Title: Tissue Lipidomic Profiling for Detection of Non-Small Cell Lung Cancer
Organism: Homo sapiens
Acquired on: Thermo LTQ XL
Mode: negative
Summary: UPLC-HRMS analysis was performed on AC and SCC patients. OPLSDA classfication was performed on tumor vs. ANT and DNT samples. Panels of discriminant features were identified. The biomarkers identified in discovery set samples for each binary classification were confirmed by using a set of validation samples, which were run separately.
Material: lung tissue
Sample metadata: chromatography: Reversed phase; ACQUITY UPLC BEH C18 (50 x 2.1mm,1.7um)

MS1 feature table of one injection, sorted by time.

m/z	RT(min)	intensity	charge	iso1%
716.5240	6.20	2.4e5	-	-
760.5589	6.20	1.6e5	-	-
817.5032	6.20	1.5e5	-	-
111.0186	6.20	1.2e5	-	-
726.5104	6.20	1.1e5	-	-
888.5612	6.20	1.0e5	-	-
144.0442	6.20	9.7e4	-	-
148.0140	6.20	8.8e4	-	-
235.0624	6.22	2.6e5	-	-
863.5813	6.22	1.8e5	1	79
902.5777	6.22	1.5e5	-	-
341.1258	6.22	1.0e5	-	-
200.0458	6.22	9.0e4	-	-
370.1402	6.22	8.0e4	-	-
198.0301	6.22	7.6e4	-	-
184.0617	6.22	7.4e4	-	-
101.0229	6.22	6.7e4	-	-
101.0616	6.22	6.3e4	-	-
834.5662	6.24	3.3e5	1	60
217.0478	6.24	3.0e5	-	-
225.0123	6.24	1.5e5	-	-
117.0192	6.24	1.4e5	-	-
149.0344	6.24	1.1e5	-	-
173.0810	6.24	8.8e4	-	-
207.0670	6.24	8.5e4	-	-
205.0513	6.24	7.5e4	-	-
195.0667	6.24	7.2e4	-	-
121.0394	6.26	2.4e5	-	-
371.1365	6.26	2.3e5	-	-
717.5274	6.26	1.2e5	-	-
163.0138	6.26	1.0e5	-	-
168.0557	6.26	8.6e4	-	-
532.9250	6.26	7.7e4	-	-
727.5123	6.26	6.9e4	-	-
195.0501	6.26	6.4e4	-	-
101.0628	6.26	6.0e4	-	-
194.0351	6.26	5.6e4	-	-
149.9934	6.26	5.6e4	-	-
142.0398	6.30	1.9e5	-	-
187.0250	6.30	1.0e5	-	-
